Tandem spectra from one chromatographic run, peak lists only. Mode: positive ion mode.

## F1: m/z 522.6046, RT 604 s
M/Z = 129.1262, 184.8892, 207.0930, 212.1763, 226.2455, 238.8768, 268.3089, 270.2784, 270.3124, 298.9994, 320.8668, 329.9327, 342.9467, 388.8452, 456.8230, 485.7922, 491.3958, 493.3125
rel_int = 43, 40, 39, 42, 37, 42, 42, 43, 100, 38, 49, 37, 41, 70, 38, 42, 38, 39

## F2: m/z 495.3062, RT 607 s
M/Z = 90.9711, 158.9623, 164.1204, 223.0782, 224.9132, 226.9495, 240.2703, 248.8952, 261.1213, 292.9673, 339.1879, 364.2108, 431.3433, 492.5502, 492.8107, 493.2796, 493.5528, 495.2997
rel_int = 5, 6, 5, 5, 4, 26, 5, 5, 5, 7, 5, 6, 5, 11, 6, 5, 10, 100

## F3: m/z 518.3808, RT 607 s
M/Z = 129.9853, 245.1134, 249.0867, 270.3147, 273.1206, 305.1275, 306.1360, 350.1880, 361.1902, 413.2635, 417.2494, 418.2583, 449.2504, 473.3173, 474.3129, 516.4960, 516.7957, 518.3749
rel_int = 17, 16, 14, 14, 15, 31, 25, 17, 43, 25, 29, 15, 14, 100, 24, 14, 16, 38

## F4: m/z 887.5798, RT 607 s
M/Z = 226.9487, 301.1410, 393.2963, 413.2646, 414.2682, 415.2714, 494.5716, 495.2986, 496.3002, 497.3091, 497.4270, 498.4315, 499.4399, 591.2604, 592.2775, 609.2654, 885.5649, 887.5732
rel_int = 10, 6, 4, 40, 16, 5, 5, 100, 46, 18, 14, 6, 5, 8, 6, 6, 6, 7

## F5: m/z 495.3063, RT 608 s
M/Z = 108.0790, 158.9626, 171.0562, 188.1026, 219.9974, 226.9519, 291.8919, 331.9872, 362.9270, 396.3443, 413.2678, 437.2358, 455.3258, 477.3201, 492.2971, 492.5579, 493.3043, 493.5495
rel_int = 45, 56, 23, 31, 31, 100, 27, 27, 40, 25, 37, 24, 26, 25, 31, 49, 29, 41

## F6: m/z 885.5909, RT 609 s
M/Z = 301.1397, 413.2642, 414.2684, 415.2673, 495.2992, 496.3038, 497.3053, 497.4336, 498.4360, 591.2631, 885.5847
rel_int = 3, 30, 10, 3, 100, 34, 5, 5, 4, 5, 7

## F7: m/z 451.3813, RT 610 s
M/Z = 129.9851, 150.1593, 189.0136, 227.9557, 249.9132, 284.8110, 301.1343, 314.9773, 328.3484, 336.8492, 382.3124, 385.1640, 393.2095, 413.2613, 414.2739, 437.2323, 448.2620, 449.2075
rel_int = 12, 11, 12, 12, 10, 12, 13, 12, 13, 13, 11, 17, 11, 100, 27, 11, 13, 11

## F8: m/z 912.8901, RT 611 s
M/Z = 158.9634, 226.9462, 362.9313, 400.8138, 414.2699, 419.3283, 451.3773, 488.8811, 500.8263, 521.4353, 522.5950, 523.4666, 523.5963, 523.6591, 524.5984, 525.5096, 739.7683, 741.8810
rel_int = 13, 6, 5, 5, 6, 4, 4, 4, 5, 6, 100, 4, 39, 7, 6, 4, 5, 4

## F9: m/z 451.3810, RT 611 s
M/Z = 239.1512, 241.2735, 254.1375, 285.0594, 338.8391, 339.2202, 403.3558, 404.9604, 413.2589, 419.2589, 433.3123, 449.2009, 449.2741
rel_int = 35, 30, 36, 29, 26, 26, 25, 34, 100, 29, 26, 39, 24

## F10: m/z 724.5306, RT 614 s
M/Z = 144.9855, 191.1446, 218.9151, 227.0553, 336.9261, 413.2683, 415.2764, 430.9131, 453.3047, 508.3700, 509.3657, 556.3305, 557.3395, 657.1331, 657.3710, 687.8776, 722.4960, 724.5253
rel_int = 21, 20, 33, 24, 20, 34, 27, 20, 23, 33, 22, 27, 39, 21, 27, 21, 47, 100

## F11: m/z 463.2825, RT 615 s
M/Z = 158.9613, 211.1409, 242.2818, 323.1228, 337.1607, 363.9455, 367.1724, 391.1553, 393.2083, 395.2084, 415.7669, 418.3276, 420.7783, 427.3601, 428.2328, 428.7189, 460.8074, 463.2837
rel_int = 30, 29, 54, 30, 28, 30, 28, 30, 84, 28, 28, 28, 29, 26, 30, 30, 34, 100

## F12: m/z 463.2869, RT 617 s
M/Z = 127.1511, 158.9565, 214.2526, 226.9530, 228.0917, 228.9522, 233.9087, 242.2821, 263.9887, 292.8214, 327.1064, 348.7971, 393.2061, 394.2247, 460.7947, 461.1836, 461.2847, 461.3393
rel_int = 26, 24, 24, 74, 24, 20, 22, 20, 24, 20, 28, 22, 39, 21, 21, 32, 25, 100

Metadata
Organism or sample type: Cyanobacteria
Acquired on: maXis
Preparation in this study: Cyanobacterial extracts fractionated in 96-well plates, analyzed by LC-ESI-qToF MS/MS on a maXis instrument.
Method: LC-ESI-qToF MS/MS, maXis
Title: Cyanobacteria
Accession: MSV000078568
